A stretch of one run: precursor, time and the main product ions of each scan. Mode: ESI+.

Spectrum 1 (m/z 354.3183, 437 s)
Product m/z   INTENSITY
=======================
    77.0053          21
    85.0981          10
    93.0344           9
    95.0149          26
    99.0626          28
   101.0357          13
   103.0750          35
   109.1047          23
   117.0737           9
   121.0965          10
   131.0895          21
   157.1911          13
   175.1333          16
   247.2224          14
   313.3061          10
   314.2933          10
   331.3006         100
   332.3042          28
   338.3385          11
   349.3112          15
   352.2878          10
   354.3215          51

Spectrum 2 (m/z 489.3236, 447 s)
Product m/z   INTENSITY
=======================
    85.1013           4
    89.0585          16
    90.0651           2
   133.0872           6
   144.0742           3
   166.0921           5
   177.1110           5
   188.1029           4
   199.1253           3
   210.1178           5
   211.2382           2
   232.1321           4
   254.1441           3
   315.2391           2
   373.2112          10
   373.7176           4
   421.2360           2
   478.3320          14
   478.8287           7
   487.3080           2
   487.3521           4
   489.3244         100

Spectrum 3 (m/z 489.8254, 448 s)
Product m/z   INTENSITY
=======================
    85.1009          12
    89.0592          19
   102.0641          11
   133.0848          13
   135.1066          11
   155.0980          13
   166.0912           9
   177.1138          18
   210.1150          11
   254.1391          15
   261.1631           9
   262.1375           8
   291.2691           8
   293.1778          11
   293.2148          11
   373.2087          15
   400.3286           9
   478.3415          20
   478.8328          11
   487.3444          10
   488.2267          10
   489.8233         100

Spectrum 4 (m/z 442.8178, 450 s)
Product m/z   INTENSITY
=======================
    85.1007          46
   109.1036          32
   117.0897          26
   123.1138          47
   133.0887         100
   161.1162          47
   166.0898          32
   178.1186          31
   179.1779          31
   189.0899          26
   201.0441          31
   209.8671          26
   250.0538          41
   261.2556          38
   261.2772          53
   310.0721          32
   315.2471          35
   329.3526          36
   341.2307          56
   377.2369          48
   424.1967          28
   434.7816          32

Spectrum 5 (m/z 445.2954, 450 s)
Product m/z   INTENSITY
=======================
    85.1021          12
    89.0592           9
   142.0904           7
   167.0559           7
   177.0654           6
   188.1011          14
   211.2380           4
   235.2107           5
   272.1716           6
   299.2808           4
   322.6762           7
   402.2937           4
   405.2785           5
   412.7476           6
   423.2019           4
   434.3122           6
   434.8110           7
   438.2267           4
   440.2115           7
   443.1900           5
   443.2945          10
   445.2973         100

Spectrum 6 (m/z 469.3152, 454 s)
Product m/z   INTENSITY
=======================
    89.0566           2
   123.1202           2
   137.0899           1
   166.9553           2
   167.1414           1
   177.1123           1
   187.1063           2
   199.9078           2
   218.7750           1
   219.2218           2
   280.9639           2
   284.8240           3
   373.1869           2
   379.2491           2
   407.2351           2
   421.3513           2
   449.3925           2
   467.2597           2
   467.3164           3
   467.3858           2
   467.5457           3
   469.3133         100

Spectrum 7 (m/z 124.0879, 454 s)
Product m/z   INTENSITY
=======================
   107.0589           3
   124.0866         100

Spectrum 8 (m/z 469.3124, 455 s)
Product m/z   INTENSITY
=======================
    82.9461           2
    89.0617           4
   133.0887           2
   149.1312           2
   172.0425           2
   199.1271           2
   199.2336           2
   213.2265           2
   231.0797           2
   240.9214           2
   283.2612           2
   289.2917           2
   327.1572           2
   349.2715           2
   431.1571           2
   439.8361           2
   448.2957           3
   449.3869           3
   466.5397           3
   467.2300           2
   467.3232           3
   469.3105         100

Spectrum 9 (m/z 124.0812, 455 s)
Product m/z   INTENSITY
=======================
    84.0463         100

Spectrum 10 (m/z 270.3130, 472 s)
Product m/z   INTENSITY
=======================
   111.0830           7
   230.1362           7
   268.3053           9
   270.3158         100

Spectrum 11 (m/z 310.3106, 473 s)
Product m/z   INTENSITY
=======================
    81.0670           6
    85.1031           7
    97.1019          13
   100.0776          12
   111.1184           9
   113.0959           5
   122.1062           6
   125.0981           7
   125.1308           9
   135.1188           7
   142.1274           9
   153.1220           6
   188.1098           6
   193.1617           7
   216.0732           7
   226.2236           6
   258.8611           6
   268.2945           6
   271.2607           6
   275.2887           6
   291.2061          10
   310.3123         100

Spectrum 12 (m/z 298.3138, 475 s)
Product m/z   INTENSITY
=======================
   126.1333           5
   149.1342           8
   187.1449           7
   228.2284           6
   230.1774           7
   254.2904           5
   256.1869           9
   256.2646          99
   256.8790           5
   257.2746          30
   296.2888           7
   298.3106         100

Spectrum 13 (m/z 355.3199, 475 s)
Product m/z   INTENSITY
=======================
    75.0249           8
    77.0049           8
    99.0604          10
   100.0668           7
   103.0553           5
   103.0738          14
   104.0777           6
   121.0701          11
   131.0895          18
   137.1299           7
   162.9072           5
   191.1833           7
   285.0022           5
   296.2314           6
   311.2732           7
   313.2987           8
   314.2973           6
   331.3051         100
   332.3001          13
   332.3267           9
   338.3593           9
   353.2902          17

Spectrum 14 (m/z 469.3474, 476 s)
Product m/z   INTENSITY
=======================
    81.0678          15
    95.0572           6
    95.0858           6
    97.1045           8
    99.1193           9
   133.0985           7
   161.0941           7
   166.0855           5
   261.2530           6
   299.2692           6
   327.3365           6
   409.3077           6
   421.3425           7
   430.0731           6
   434.3411           5
   445.5352           6
   454.3523           5
   466.3179          10
   467.2666           6
   467.3141          10
   467.5313           8
   469.3510         100

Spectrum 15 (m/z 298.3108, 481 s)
Product m/z   INTENSITY
=======================
   119.0613           6
   147.1151           7
   169.0877           7
   226.0222           8
   256.2634          13
   257.2686           5
   283.0303           5
   298.3121         100

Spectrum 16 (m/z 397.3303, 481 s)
Product m/z   INTENSITY
=======================
   199.0130           9
   264.2702           8
   275.1101           8
   312.1109           5
   353.2334           7
   354.0188          11
   390.8845           6
   397.3296         100

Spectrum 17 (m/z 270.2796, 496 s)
Product m/z   INTENSITY
=======================
    84.0826           5
    97.1009          10
    98.0985           3
   152.0058           4
   166.8749           3
   170.0931           4
   211.0970           4
   224.1286           3
   247.1189           3
   252.2737           2
   254.2410           3
   270.2806         100

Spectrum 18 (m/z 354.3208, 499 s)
Product m/z   INTENSITY
=======================
    77.0055          19
    95.0132          11
    99.0580           6
   103.0746          11
   117.0712          12
   119.0745           8
   129.0708           5
   131.0876          22
   147.0849           7
   165.0893           8
   175.1256           5
   181.1952           8
   245.2096           6
   312.2291           6
   313.2502           7
   313.2928          41
   313.3251           7
   331.3020         100
   332.3059          18
   333.3065           6
   349.3098           8
   354.3200          90

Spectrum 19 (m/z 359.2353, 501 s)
Product m/z   INTENSITY
=======================
    97.0615          44
   115.9659          58
   148.0855          54
   157.0703          37
   190.1690          72
   241.0770          56
   311.1852          40
   340.3607          74
   357.2744         100

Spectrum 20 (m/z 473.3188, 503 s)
Product m/z   INTENSITY
=======================
   123.1177           4
   167.0942           4
   173.0358           7
   240.1272           4
   249.0658          44
   300.1996           4
   301.2143           4
   305.1286          49
   306.1298           4
   316.0097           4
   358.7333           4
   361.1916          75
   362.1978          25
   363.1850           5
   391.3027           5
   417.2564          57
   418.2595           7
   470.7411           4
   471.3299          20
   471.3731           6
   473.3134         100

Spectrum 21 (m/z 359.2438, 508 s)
Product m/z   INTENSITY
=======================
   118.0818           3
   191.9013           4
   357.1908           4
   357.2618           6
   359.2424         100

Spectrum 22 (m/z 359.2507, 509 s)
Product m/z   INTENSITY
=======================
    84.0784          78
    99.1189         100
   185.0754          69
   231.1736          89
   357.2639          78

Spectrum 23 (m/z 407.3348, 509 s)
Product m/z   INTENSITY
=======================
    98.9842         100
   116.9981          12
   139.0066           8
   149.1309           8
   159.1372           9
   162.9101           6
   259.1226          11
   264.2742           7
   352.2459           8
   354.3298           7
   363.3076          11
   389.3220           8
   405.3009           8
   407.3322           8

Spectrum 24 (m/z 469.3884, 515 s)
Product m/z   INTENSITY
=======================
    98.9817           2
   103.0779           2
   109.0955           1
   152.1481           2
   239.1169           1
   243.8130           1
   270.2360           1
   293.3293           1
   317.1572           1
   353.7663           1
   384.7498           2
   385.8242           1
   460.1156           1
   463.3227           1
   465.4752           1
   466.1899           1
   466.5309           6
   467.2895           1
   467.3313          12
   467.4143           1
   467.5336           2
   469.3873         100

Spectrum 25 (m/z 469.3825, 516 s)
Product m/z   INTENSITY
=======================
    91.0760           3
    98.9835           3
   140.0217           4
   157.1038           3
   162.9016           3
   187.0846           3
   236.0651           3
   247.9724           4
   250.1780           4
   270.2452           5
   288.2588           3
   313.1103           3
   347.2156           3
   371.2064           3
   408.3156           3
   423.3267           3
   448.3240           2
   466.5348          15
   467.2346           3
   467.3326           7
   467.5357           3
   469.3875         100

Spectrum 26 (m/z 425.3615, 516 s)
Product m/z   INTENSITY
=======================
    87.0450           7
   100.1113           6
   109.1025           4
   117.0886           7
   119.0845           9
   132.1076           5
   175.1310           6
   184.1694           8
   284.8198           6
   322.1382           5
   423.1844           5
   423.3204           7
   425.3580         100

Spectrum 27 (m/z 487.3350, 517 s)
Product m/z   INTENSITY
=======================
    81.0311           6
    85.0986           6
    87.0427           7
   117.0908           5
   153.0069           5
   188.0613           6
   212.2586           6
   247.2121           5
   252.8506           6
   263.0838          39
   313.2724           7
   319.1407          13
   375.0971           7
   375.2079          53
   376.2124          15
   415.2339           7
   429.0956           8
   431.2700          47
   432.2745          10
   468.1479           5
   485.3439          15
   487.3408         100

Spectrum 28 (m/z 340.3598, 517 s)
Product m/z   INTENSITY
=======================
    88.0726           4
    97.1032           8
    98.1020           8
   125.0921           5
   128.1056           6
   142.1248           5
   153.1230           6
   159.1194           5
   205.1992           5
   240.2322           6
   256.2753           6
   268.2673           4
   269.1314           5
   273.1624           4
   284.7726           4
   298.2711           5
   303.3139           5
   304.3092           4
   321.3117          15
   325.3663           6
   338.3452          28
   340.3572         100

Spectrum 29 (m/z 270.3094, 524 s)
Product m/z   INTENSITY
=======================
   238.1365         100

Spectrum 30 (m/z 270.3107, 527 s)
Product m/z   INTENSITY
=======================
    83.0861          68
   156.0107          64
   162.1014         100
   212.1037          64

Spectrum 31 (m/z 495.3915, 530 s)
Product m/z   INTENSITY
=======================
    98.9836         100
   116.9956           8
   267.1768          16
   268.1706           5
   435.3616          17
   457.3444           5
   457.3574           7
   493.2280           5

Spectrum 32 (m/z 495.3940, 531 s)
Product m/z   INTENSITY
=======================
    98.9839         100
   116.9941          10
   267.1725          11
   268.1780           5
   435.3619          18
   436.3601           8
   457.3402          10

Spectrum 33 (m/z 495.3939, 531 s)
Product m/z   INTENSITY
=======================
    98.9842         100
   267.1718          18
   435.3616          16
   457.3463           7

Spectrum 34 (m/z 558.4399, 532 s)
Product m/z   INTENSITY
=======================
    98.9853           9
   117.0904          20
   123.0914           6
   124.0870         100
   125.0891          13
   126.0675          14
   175.1316           7
   186.1256           6
   215.1481           7
   233.1810           4
   244.1700           5
   291.2174           4
   389.2480           4
   435.3746           5
   555.3642           5

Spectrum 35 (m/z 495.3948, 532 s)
Product m/z   INTENSITY
=======================
    98.9839         100
   116.9945           9
   267.1726          14
   435.3629          26
   436.3625           6
   457.3467           8

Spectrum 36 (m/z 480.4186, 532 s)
Product m/z   INTENSITY
=======================
    98.9844         100
    99.1140           7
   116.9956           6
   117.0941           5
   185.1281           5
   207.8585           5
   242.2887           6
   267.1741           9
   268.1700           4
   435.3558           5
   435.3737           7
   436.3600          11

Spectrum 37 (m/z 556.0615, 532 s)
Product m/z   INTENSITY
=======================
    81.0309           5
    99.0798           4
   108.0833           8
   117.0926          17
   120.0557           5
   123.0924           4
   124.0862         100
   125.0829           4
   167.1815           4
   175.1311          10
   186.1232           6
   215.1436           9
   220.8955           8
   233.1775           9
   244.1617           7
   273.1797           4
   300.2274           5

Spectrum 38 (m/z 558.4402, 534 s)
Product m/z   INTENSITY
=======================
    81.0311           5
    98.9848          12
   117.0905          13
   124.0867         100
   125.0815           6
   126.0670          14
   175.1349           6
   186.1227          11
   215.1458           7
   233.1758          14
   267.1716           4
   279.1994           5

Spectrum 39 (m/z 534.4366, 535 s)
Product m/z   INTENSITY
=======================
    98.9823          23
   100.0751          41
   101.0725          29
   102.0712          11
   149.1384          11
   196.9126          17
   198.9092         100
   199.9063          10
   200.9124          13
   259.0245           8
   278.9446           9
   281.2930          15
   282.2817          41
   309.1122          15
   331.0779          11
   352.3619           9
   365.1740          23
   445.2085          12
   473.3517          10
   477.2928          11
   531.3239          17
   532.3984          12

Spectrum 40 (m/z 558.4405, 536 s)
Product m/z   INTENSITY
=======================
    98.9852           6
   123.0897           6
   124.0868         100
   125.0867           6
   126.0675          12

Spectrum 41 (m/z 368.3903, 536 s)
Product m/z   INTENSITY
=======================
    88.0745           8
   145.0231           8
   170.1937           7
   175.1411           7
   183.1819           5
   256.2611           5
   267.9740           9
   270.3114          10
   281.0583           8
   284.2910          10
   285.1436           7
   287.0435           5
   349.3309           8
   350.3273           5
   364.7470           5
   368.3926         100

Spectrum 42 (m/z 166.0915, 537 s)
Product m/z   INTENSITY
=======================
    84.0433          10
   108.0637           6
   124.0518           5
   124.0872         100
   125.0673           4
   137.0963           5

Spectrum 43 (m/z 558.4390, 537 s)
Product m/z   INTENSITY
=======================
    98.9854           7
   123.0905          17
   124.0868         100
   125.0684           9
   125.0906          13
   126.0646           9
   221.1064           5
   293.1560           5
   371.2473           4
   417.3658           4

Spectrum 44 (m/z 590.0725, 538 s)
Product m/z   INTENSITY
=======================
    86.8791          10
    87.0443          21
    98.9803           7
   116.0831           8
   131.1082           7
   150.0671           8
   155.1009          11
   158.1208          11
   165.0895          12
   167.9320           8
   175.1277           9
   186.1198           9
   208.1413          10
   268.9804          11
   270.1808           8
   310.3062          13
   386.1894           9
   389.2613           8
   570.0001          11
   588.0726          10
   588.5344          10
   590.0641         100

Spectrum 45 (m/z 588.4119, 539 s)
Product m/z   INTENSITY
=======================
    81.0323          74
    89.0604          29
   103.0738          56
   138.1154          38
   153.1013          33
   156.1004          46
   175.1340          33
   179.1215          36
   186.1299          55
   227.9307          43
   248.8047          40
   264.2679          35
   283.1037          30
   284.7177          42
   285.2524          31
   302.2092          47
   465.7978          30
   508.8318          38
   558.0267          34
   585.4750         100
   586.0486          48
   586.6057          40

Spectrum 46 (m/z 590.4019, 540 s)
Product m/z   INTENSITY
=======================
   115.0761           6
   117.0884          18
   152.0842           6
   175.1309           8
   228.8079           7
   248.1625           7
   272.8526           8
   297.2393          11
   304.1905           8
   305.8637           7
   309.3265          20
   310.3202          17
   313.2266           6
   356.0680           7
   420.8203           6
   455.9970           9
   460.4373           9
   556.0655           7
   587.0527           7
   587.4225          13
   588.4053          13
   590.4010         100

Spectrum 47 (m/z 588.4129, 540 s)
Product m/z   INTENSITY
=======================
    81.0326          52
    97.0602          22
   117.0918          90
   118.0929          23
   138.0085          23
   151.1088          27
   153.0735          25
   175.1346         100
   181.1656          22
   186.1244          54
   213.1446          22
   213.7798          22
   233.1734          51
   244.1734          25
   292.2158          22
   324.2176          20
   331.7336          21
   381.9457          31
   447.2856          28
   483.1650          23
   558.0229          40
   585.4685          63

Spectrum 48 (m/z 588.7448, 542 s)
Product m/z   INTENSITY
=======================
    81.0298          42
    83.0359          28
    87.0452          49
   117.0894          50
   127.0664          29
   151.0856          44
   153.0847          37
   161.1209          31
   163.1478          30
   164.9585          42
   175.1364         100
   186.1211          27
   210.9312          34
   228.8191          33
   310.2950          30
   327.2809          32
   409.2752          32
   548.4224          28
   558.0098          34
   563.3776          28
   585.4612          57
   585.7380          36

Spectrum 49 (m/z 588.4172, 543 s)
Product m/z   INTENSITY
=======================
    81.0305          61
    83.0447          29
    99.0785          28
   117.0913          88
   175.1303          45
   186.1240         100
   215.1447          82
   217.1716          30
   233.1693          54
   244.1713          55
   247.8336          46
   273.1999          39
   292.2193          29
   305.8844          41
   331.2277          40
   359.2491          38
   475.4503          30
   547.2442          32
   558.0082          31
   564.6049          30
   585.4770          37
   586.0505          90

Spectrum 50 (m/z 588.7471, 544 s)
Product m/z   INTENSITY
=======================
    81.0317          37
    98.9818          19
   117.0921          84
   152.0832          56
   172.1085          27
   175.1334          37
   186.1234         100
   208.1346          38
   227.8099          20
   233.1776          45
   238.1659          19
   244.1710          21
   249.1650          24
   291.2196          23
   310.3129          20
   332.2167          20
   371.2335          23
   387.2295          20
   558.0120          37
   567.1578          20
   584.4017          19
   586.0442          60

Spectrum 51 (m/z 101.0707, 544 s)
Product m/z   INTENSITY
=======================
    98.9833           7
   101.0712         100

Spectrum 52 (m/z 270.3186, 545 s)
Product m/z   INTENSITY
=======================
   149.0627           3
   183.0648           5
   185.0798           9
   226.1768           4
   234.2277           5
   246.0941           4
   251.1276           4
   268.2371           3
   268.2701           4
   270.3154         100

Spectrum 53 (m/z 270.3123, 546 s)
Product m/z   INTENSITY
=======================
   101.0725           3
   113.1289           4
   124.0841           5
   133.0310           4
   170.0952           5
   172.0849           4
   190.0701           6
   212.1045           3
   223.8813           5
   228.1594           5
   242.2435           3
   244.1483           3
   270.3153         100

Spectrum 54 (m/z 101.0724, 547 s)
Product m/z   INTENSITY
=======================
    82.0656           5
   101.0710         100

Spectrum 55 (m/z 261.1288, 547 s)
Product m/z   INTENSITY
=======================
   125.0774           5
   146.0672           6
   175.0650           4
   177.0696           4
   190.0721           3
   190.0931           4
   220.1553           4
   261.1301         100

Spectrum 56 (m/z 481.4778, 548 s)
Product m/z   INTENSITY
=======================
    85.0995           6
    98.9836         100
   100.9888          11
   115.1090           5
   116.9920           5
   117.0893           6
   177.1147           9
   190.0979           6
   225.2334          19
   226.2166          27
   246.1582           6
   254.2517          12
   282.2795          16
   300.3100           9
   310.9078           6
   311.1309          10
   435.3560          26
   436.3579           8
   437.3450           6
   475.0407           5
   479.3271          71
   481.4728          49

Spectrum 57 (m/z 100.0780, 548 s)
Product m/z   INTENSITY
=======================
    80.9764           4
   100.0753         100

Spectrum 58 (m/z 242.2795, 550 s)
Product m/z   INTENSITY
=======================
    85.1008         100
   113.1308          17
   169.0961          11
   194.9422          17
   201.0640          16

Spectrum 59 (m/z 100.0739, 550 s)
Product m/z   INTENSITY
=======================
    98.9625           5
    98.9840          40
    99.0861           6
   100.0754         100

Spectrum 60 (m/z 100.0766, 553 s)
Product m/z   INTENSITY
=======================
    98.9825          65
   100.0759         100
   100.1077           8

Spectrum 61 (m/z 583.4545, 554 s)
Product m/z   INTENSITY
=======================
    81.0635           4
   117.0916           5
   129.0903           4
   146.1135           4
   147.0508           5
   153.0770           4
   175.1348           4
   204.1516           4
   250.2509           3
   280.2672           4
   282.2880           4
   435.3579           8
   437.2733           4
   580.2629           5
   580.5623           4
   581.2579           4
   581.3134           6
   581.3752           6
   581.4238          16
   581.4805           9
   581.9026           6
   583.4520         100

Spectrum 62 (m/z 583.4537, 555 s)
Product m/z   INTENSITY
=======================
    98.9813           9
   105.0830           7
   108.0883           7
   147.0476          10
   151.1446           5
   152.1132           7
   153.0721           7
   175.1360          15
   176.0439           5
   246.0245           5
   263.2518           7
   282.2803          10
   328.2092           6
   352.8012           7
   391.9783           5
   515.8926           6
   580.5312          10
   581.2546          10
   581.2908           7
   581.4116          13
   581.9111           9
   583.4542         100

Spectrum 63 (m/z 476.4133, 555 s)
Product m/z   INTENSITY
=======================
    98.9842         100
   116.9933          13
   137.0603           4
   167.0721           8
   168.0726           5
   267.1719          19
   268.1745           4
   431.3518          39
   432.3547          14
   435.3578          14
   436.3657           5

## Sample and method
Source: Homo sapiens
Acquired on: maXis impact HD
Study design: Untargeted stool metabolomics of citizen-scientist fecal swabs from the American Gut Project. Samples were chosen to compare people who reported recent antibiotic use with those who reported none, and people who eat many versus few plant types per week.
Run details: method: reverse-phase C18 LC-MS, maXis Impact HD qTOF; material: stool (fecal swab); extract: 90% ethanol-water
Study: American Gut Phase 1 - Metabolomics
Accession: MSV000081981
